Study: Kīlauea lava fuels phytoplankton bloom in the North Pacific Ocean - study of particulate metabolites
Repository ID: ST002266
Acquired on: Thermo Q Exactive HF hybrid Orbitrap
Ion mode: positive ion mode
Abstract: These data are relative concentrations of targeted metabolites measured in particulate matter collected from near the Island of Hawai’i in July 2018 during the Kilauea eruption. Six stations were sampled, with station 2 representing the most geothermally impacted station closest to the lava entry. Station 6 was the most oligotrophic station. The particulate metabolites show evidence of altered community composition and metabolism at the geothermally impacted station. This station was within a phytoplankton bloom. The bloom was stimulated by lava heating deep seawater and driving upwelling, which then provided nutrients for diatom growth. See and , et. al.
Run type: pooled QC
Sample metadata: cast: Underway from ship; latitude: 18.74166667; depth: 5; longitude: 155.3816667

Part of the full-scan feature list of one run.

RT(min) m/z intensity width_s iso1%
1.08 166.0724 1.2e5 2 -
1.08 170.9609 8.9e4 18 -
1.08 143.0703 7.9e4 57 -
1.09 284.0990 5.9e5 2 11
1.09 289.0841 5.0e5 2 12
1.09 157.0419 2.7e5 3 -
1.09 306.0809 9.8e4 2 -
1.09 225.0869 6.0e4 2 -
1.09 290.1711 4.2e4 2 -
1.09 219.1339 3.6e5 3 -
1.09 343.1500 2.0e5 2 -
1.09 217.1546 1.3e5 3 -
1.09 294.1812 1.2e5 3 -
1.09 112.0509 9.1e4 2 -
1.09 186.0386 9.0e4 2 -
1.09 311.0660 6.4e4 3 -
1.09 153.0546 4.6e4 27 -
1.09 100.0332 3.7e4 3 -
1.10 128.1310 5.8e5 1 -
1.10 386.7193 1.2e5 3 39
1.10 257.6078 8.5e4 3 -
1.10 253.1183 4.8e4 2 -
1.10 213.2835 3.7e4 2 -
1.10 214.9001 3.4e4 2 -
1.11 298.0420 3.4e4 20 -
1.11 276.1079 8.4e4 3 -
1.11 123.0806 6.5e4 40 -
1.12 127.1249 2.7e5 2 -
1.12 173.1302 2.2e5 2 -
1.12 246.1449 1.3e5 3 -
1.12 224.1280 4.9e4 2 -
1.12 195.0877 3.2e4 5 -
1.12 189.1234 2.6e5 3 -
1.12 94.5468 1.8e5 12 -
1.12 149.0598 7.6e4 5 -
1.12 107.0495 5.3e4 3 -
1.12 109.0922 5.2e4 2 -
1.12 181.1223 4.2e4 130 -
1.12 170.0466 3.4e4 6 -
1.13 103.0546 3.5e5 2 -
1.13 131.0493 5.7e4 2 -
1.13 139.9632 3.8e4 30 -
1.13 176.9521 3.5e4 5 -
1.13 170.4693 3.3e4 2 -
1.13 200.9910 5.5e4 4 -
1.13 360.2129 5.2e4 2 -
1.13 241.1046 5.1e4 8 -
1.13 99.9803 3.2e4 2 -
1.14 165.0910 1.1e5 16 -
1.14 220.1181 3.4e4 2 -
1.14 223.0939 1.4e5 10 -
1.14 191.9560 5.8e4 112 -
1.14 230.0594 4.1e4 2 -
1.14 348.0703 3.5e4 12 -
1.15 162.0774 1.5e5 3 -
1.15 177.0546 1.4e5 176 -
1.15 171.0843 3.5e4 4 -
1.15 183.1016 1.1e5 15 -
1.15 246.1700 5.7e4 13 -
1.15 286.1415 4.2e4 2 -
1.15 367.1501 4.0e4 1 -
1.15 160.9869 3.6e4 137 -
1.16 252.1091 7.4e5 3 11
1.16 307.1264 5.1e4 2 -
1.16 148.0274 3.7e4 14 -
1.16 129.0534 3.5e4 12 -
1.17 151.0753 3.9e4 67 -
1.17 203.1391 5.0e5 3 9
1.17 119.0858 9.4e4 19 -
1.17 247.1290 6.2e4 4 -
1.17 101.0714 5.1e4 28 -
1.17 200.1644 4.9e4 2 -
1.17 287.1713 4.7e4 2 -
1.17 184.9609 3.8e4 101 -
1.17 100.0332 3.6e4 6 -
1.17 167.0697 3.2e4 3 -
1.18 260.1605 3.2e5 3 12
1.18 313.1758 1.2e5 3 -
1.18 171.1015 6.3e4 28 -
1.18 242.1499 3.8e4 4 -
1.18 267.1339 3.6e4 2 -
1.18 114.4976 3.4e4 5 -
1.18 147.0804 5.1e4 16 -
1.19 120.9810 1.5e5 152 -
1.19 137.0961 6.4e4 28 -
1.19 233.1496 2.6e5 3 -
1.19 141.9835 6.5e4 4 -
1.19 331.9159 3.2e4 13 -
1.19 249.1849 3.1e4 6 -
1.20 182.0673 4.6e5 3 7
1.20 122.0195 4.4e5 28 -
1.20 130.9665 3.4e5 167 -
1.20 216.0959 1.3e5 32 -
1.20 174.9566 8.8e4 143 -
1.20 170.9577 5.7e4 79 -
1.20 161.0961 4.2e4 90 -
1.20 135.1016 6.5e5 3 5
1.20 180.0516 8.9e4 3 -
1.20 180.1594 6.8e4 2 -
1.20 198.0623 6.4e4 3 -
1.20 214.1151 4.9e4 23 -
1.20 156.1020 4.8e4 6 -
1.20 117.0912 4.6e4 3 -
1.20 108.5179 4.1e4 11 -
1.21 114.9718 2.6e5 153 -
1.21 90.9482 1.5e5 31 -
1.21 99.0141 9.4e4 3 -
1.21 294.1448 5.5e4 3 -
1.21 98.0605 5.4e4 68 -
1.21 239.0335 3.9e4 13 -
1.21 108.9586 3.4e4 17 -
1.21 263.9259 3.3e4 18 -
1.22 210.0584 4.1e5 264 -
1.22 322.1874 1.2e5 3 -
1.22 213.9694 8.2e4 39 -
1.22 220.0507 6.3e4 67 -
1.22 214.0638 5.0e4 14 -
1.22 155.9746 4.8e4 128 -
1.22 253.0932 3.9e4 1 -
1.22 148.9770 6.6e5 164 -
1.22 176.9719 6.3e5 173 -
1.22 226.0531 1.7e5 270 -
1.22 269.1132 1.1e5 3 -
1.22 297.1921 5.8e4 2 -
1.22 238.0673 3.6e4 6 -
1.22 275.0750 3.6e4 2 -
1.22 140.5336 3.5e4 7 -
1.22 350.1810 3.4e4 2 -
1.23 102.9707 3.8e5 155 -
1.23 125.9612 7.0e4 23 -
1.23 235.0999 4.3e4 2 -
1.23 118.9676 3.8e4 79 -
1.23 185.6267 4.3e4 8 -
1.23 252.0455 4.2e4 18 -
1.23 222.6289 3.8e4 3 -
1.23 347.1926 3.1e4 3 -
1.24 159.9691 6.3e5 131 -
1.24 97.0081 5.4e4 138 -
1.24 99.5127 2.5e5 79 -
1.24 146.9613 1.4e5 161 -
1.24 116.9722 8.7e4 125 -
1.24 163.0753 4.7e4 32 -
1.24 135.1169 4.3e4 50 -
1.24 165.1135 3.7e4 13 -
1.25 200.9723 2.0e5 157 -
1.25 239.1026 1.2e5 3 -
1.25 166.9431 7.3e4 38 -
1.25 148.5224 6.1e4 56 -
1.25 141.0545 4.1e4 14 -
1.25 101.0533 3.3e4 5 -
1.25 186.9563 5.2e5 191 -
1.25 99.0141 8.4e4 3 -
1.25 313.2233 4.8e4 3 -
1.25 107.9508 4.3e4 24 -
1.25 172.9961 3.8e4 11 -
1.26 296.6056 2.2e5 3 18
1.26 141.9835 8.0e4 6 -
1.26 243.1340 6.8e4 3 -
1.26 200.9911 4.9e4 6 -
1.26 290.1710 4.4e4 4 -
1.27 400.7224 1.3e5 3 29
1.27 296.1241 4.7e4 3 -
1.27 306.0906 3.6e4 2 -
1.27 153.9558 3.2e4 7 -
1.27 359.2289 4.0e4 4 -
1.27 165.0458 3.4e4 17 -
1.27 157.9739 3.4e4 74 -
1.28 265.1216 5.4e4 2 -
1.28 135.9454 4.2e4 16 -
1.28 251.9498 4.1e4 37 -
1.28 107.0495 3.2e4 67 -
1.29 245.0955 3.6e4 21 -
1.29 161.9695 3.9e4 16 -
1.30 261.1445 6.2e5 4 12
1.30 143.1067 1.7e5 5 -
1.30 167.0702 3.4e4 9 -
1.30 129.0536 3.4e4 20 -
1.30 261.1309 4.8e5 3 11
1.30 256.1754 2.8e5 3 11
1.30 284.2068 2.3e5 3 -
1.30 388.2191 7.0e4 3 -
1.30 248.0506 6.7e4 169 -
1.31 253.1182 1.5e5 3 -
1.31 110.0548 3.4e4 9 -
1.32 201.1097 5.8e4 2 -
1.32 111.5222 5.0e4 30 -
1.32 185.1171 3.5e4 53 -
1.32 113.0170 3.5e4 3 -
1.32 99.0141 9.7e4 6 -
1.33 194.1288 1.1e5 3 -
1.33 152.0567 7.3e5 3 6
1.33 268.1040 2.1e5 3 -
1.33 310.1397 1.2e5 3 -
1.33 331.1975 5.8e4 3 -
1.33 253.1281 4.8e4 2 -
1.33 180.5744 4.4e4 12 -
1.33 223.1076 4.0e4 2 -
1.33 135.0805 3.7e4 58 -
1.33 172.9958 3.7e4 4 -
1.34 275.1101 7.5e4 3 -
1.34 274.1761 6.0e4 3 -
1.34 270.1547 3.3e4 1 -
1.34 283.1289 1.2e5 3 -
1.35 232.1544 8.0e4 5 -
1.35 292.1523 5.4e4 2 -
1.36 319.8794 3.4e4 38 -
1.37 127.0503 1.8e5 3 -
1.37 150.0852 9.2e4 3 -
1.37 265.0795 4.4e4 1 -
1.37 128.0707 3.3e4 15 -
1.37 169.0859 4.9e4 52 -
1.37 178.0862 4.7e4 2 -
1.38 172.9959 3.8e4 4 -
1.38 208.1332 5.1e4 5 -
1.38 141.0545 3.3e4 58 -
1.39 304.1867 4.4e4 3 -
1.39 165.0702 3.8e4 24 -
1.39 237.1233 7.6e4 2 -
1.39 105.0702 6.9e4 3 -
1.39 180.5745 3.8e4 2 -
1.40 229.1547 7.4e4 3 -
1.41 200.9912 5.5e4 12 -
1.41 125.0711 4.8e4 22 -
1.42 239.1753 1.8e5 3 -
1.42 141.9835 9.2e4 7 -
1.42 332.1817 3.6e4 5 -
1.42 178.0723 3.3e4 5 -
1.43 99.0141 9.5e4 5 -
1.43 375.2238 3.2e4 2 -
1.43 311.1237 1.3e5 3 -
1.43 359.1812 6.3e4 4 -
1.43 311.2077 3.5e4 3 -
1.44 231.1703 7.2e4 3 -
1.44 345.2020 5.2e4 5 -
1.44 183.0338 3.3e4 12 -
1.46 124.0871 1.3e5 31 -
1.46 99.0140 8.4e4 2 -
1.46 94.5472 8.1e4 18 -
1.46 425.7119 4.5e4 2 -
1.47 246.0366 1.5e5 3 -
1.47 117.9598 1.0e5 141 -
1.48 230.0594 7.7e4 2 -
1.48 248.1698 4.8e4 15 -
1.48 142.0863 4.0e4 3 -
1.49 345.2131 3.2e4 2 -
1.49 241.1183 8.2e4 3 -
1.49 137.0267 7.8e4 2 -
1.49 403.1210 5.6e4 2 -
1.50 160.0968 3.2e4 2 -
1.50 229.1548 6.7e4 4 -
1.50 170.0812 5.9e4 3 -
1.50 111.5218 4.7e4 2 -
1.52 141.9836 8.3e4 5 -
1.52 127.9669 3.1e4 62 -
1.52 247.1666 3.4e5 20 -
1.52 181.1273 1.5e5 2 -
1.52 171.1015 4.7e4 17 -
1.52 180.5747 3.3e4 6 -
1.53 253.1183 2.5e5 3 10
1.53 231.1703 2.0e5 3 -
1.53 99.0141 9.5e4 3 -
1.53 248.1315 5.8e4 3 -
1.53 180.1362 4.4e4 3 -
1.54 216.0960 1.5e5 9 -
1.54 214.0695 1.0e5 3 -
1.54 286.1279 6.3e4 4 -
1.54 127.0391 5.4e4 7 -
1.54 172.9962 4.7e4 7 -
1.54 375.2238 3.8e4 2 -
1.54 253.6396 3.7e4 2 -
1.54 167.0702 3.7e4 20 -
1.54 279.1340 3.5e4 2 -
1.54 112.9671 8.3e4 148 -
1.54 141.9835 8.2e4 1 -
1.54 213.2836 5.2e4 41 -
1.54 214.9000 5.1e4 19 -
1.54 196.5497 4.3e4 5 -
1.54 217.9538 4.1e4 74 -
1.55 165.0458 3.6e4 6 -
1.55 212.0776 3.2e4 3 -
1.55 223.1076 1.7e5 3 -
1.55 120.0810 5.4e4 4 -
1.56 216.0950 1.2e5 11 -
1.56 151.0614 4.9e4 3 -
1.56 149.9561 3.4e4 57 -
1.57 111.0205 5.8e5 86 -
1.57 171.0992 9.9e4 5 -
1.57 141.9834 7.3e4 1 -
1.57 340.0720 3.5e4 8 -
1.57 280.1291 7.9e4 3 -
1.57 149.1172 3.3e4 4 -
1.58 115.9644 2.5e5 151 -
1.58 222.6274 5.0e4 16 -
1.58 99.0141 1.0e5 9 -
1.58 211.0616 5.4e4 100 -
1.59 294.1792 1.0e5 3 35
1.59 172.9955 3.9e4 4 -
1.59 180.5743 3.8e4 6 -
1.59 403.7114 5.9e4 2 -
1.60 216.0952 1.5e5 5 -
1.60 417.2344 4.8e4 3 -
1.60 141.9835 8.0e4 2 -
1.62 114.0916 6.1e5 128 7
1.62 163.0423 1.1e5 2 -
1.62 223.0965 1.0e5 188 -
1.62 231.1703 3.5e5 3 14
1.63 300.2017 6.7e5 3 12
1.63 283.1751 4.3e5 3 10
1.63 305.1570 1.8e5 3 14
1.63 328.2330 1.5e5 3 -
1.63 180.5745 4.3e4 6 -
1.63 141.9835 8.5e4 2 -
1.63 194.0674 7.6e4 3 -
1.63 214.0638 4.8e4 16 -
1.63 208.0637 4.2e4 2 -
1.64 216.0957 1.5e5 7 -
1.64 298.1107 7.5e4 3 -
1.64 214.1151 5.4e4 10 -
1.64 111.5218 5.4e4 4 -
1.64 135.9454 3.2e4 77 -
1.64 186.9809 6.9e4 129 -
1.64 273.1267 5.3e4 147 -
1.64 172.9962 4.6e4 8 -
1.65 200.9912 7.0e4 54 -
1.65 111.5220 5.1e4 2 -
1.67 237.1233 2.2e5 3 -
1.67 344.2055 6.0e4 4 -
1.67 281.1132 5.5e4 3 -
1.67 122.0194 4.0e5 24 -
1.67 294.1447 1.7e5 3 14
1.68 141.9835 8.3e4 3 -
1.68 314.1809 6.9e4 3 -
1.69 267.1339 1.0e5 3 -
1.69 170.0270 8.7e4 209 -
1.70 302.1962 7.1e4 3 -
1.70 276.9131 3.3e4 19 -
1.70 273.9547 3.1e4 8 -
1.70 126.9556 4.7e4 99 -
1.71 128.0707 5.5e4 5 -
1.71 196.1159 4.7e4 3 -
1.71 278.8903 3.1e4 35 -
1.72 195.1097 3.8e4 2 -
1.72 197.1222 3.5e4 2 -
1.72 397.1791 4.1e4 2 -
1.73 141.9835 8.5e4 3 -
1.73 279.1374 3.7e4 2 -
1.74 99.0141 9.7e4 3 -
1.74 181.0716 3.6e4 12 -
1.74 429.2710 3.6e4 2 -
1.75 111.5219 5.5e4 1 -
1.75 173.9597 4.1e4 80 -
1.76 281.1496 1.0e5 3 -
1.76 171.1013 4.4e4 3 -
1.76 141.9835 9.4e4 3 -
1.76 204.1363 3.8e4 2 -
1.77 215.1254 1.1e5 6 -
1.77 134.0635 5.1e4 4 -
1.77 171.1013 3.9e4 3 -
1.78 270.1336 3.7e4 4 -
1.78 158.1540 3.2e4 118 -
1.80 295.1289 2.8e5 4 16
1.81 130.1592 4.3e5 3 8
1.81 141.9835 9.1e4 4 -
1.81 417.7145 5.9e4 3 56
1.81 111.5219 4.5e4 5 -
1.81 171.1012 4.2e4 2 -
1.82 99.0141 9.4e4 6 -
1.82 228.1231 1.1e5 3 -
1.82 222.6286 4.6e4 6 -
1.82 455.2390 3.7e4 3 -
1.83 176.9521 3.8e4 57 -
1.83 152.0416 3.2e4 4 -
1.83 174.9765 4.5e4 145 -
1.84 108.5179 4.6e4 79 -
1.84 331.9159 3.4e4 114 -
1.86 141.9835 9.7e4 2 -
1.86 279.1373 5.2e4 3 -
1.88 385.1104 1.4e5 3 -
1.88 197.0808 3.7e4 3 -
1.88 115.0756 6.4e4 47 -
1.89 128.9509 5.5e5 229 -
1.89 259.0999 1.2e5 3 -
1.89 216.0958 1.4e5 18 -
1.89 99.0141 8.9e4 5 -
1.89 230.6600 5.9e4 4 -
1.90 141.9836 8.5e4 2 -
1.90 204.9668 8.0e4 158 -
1.91 94.5472 5.3e4 14 -
1.92 209.1223 6.1e4 3 -
1.92 111.5222 5.5e4 8 -
1.92 138.4800 3.4e4 6 -
1.92 369.0505 3.2e4 27 -
1.93 141.9835 8.3e4 3 -
1.93 99.0141 1.0e5 3 -
1.93 214.1152 3.9e4 10 -
1.93 147.0663 3.4e4 3 -
1.94 191.0894 8.3e5 3 8
1.94 208.1160 8.3e5 3 10
1.94 192.0928 8.4e4 3 -
1.94 171.1015 4.6e4 9 -
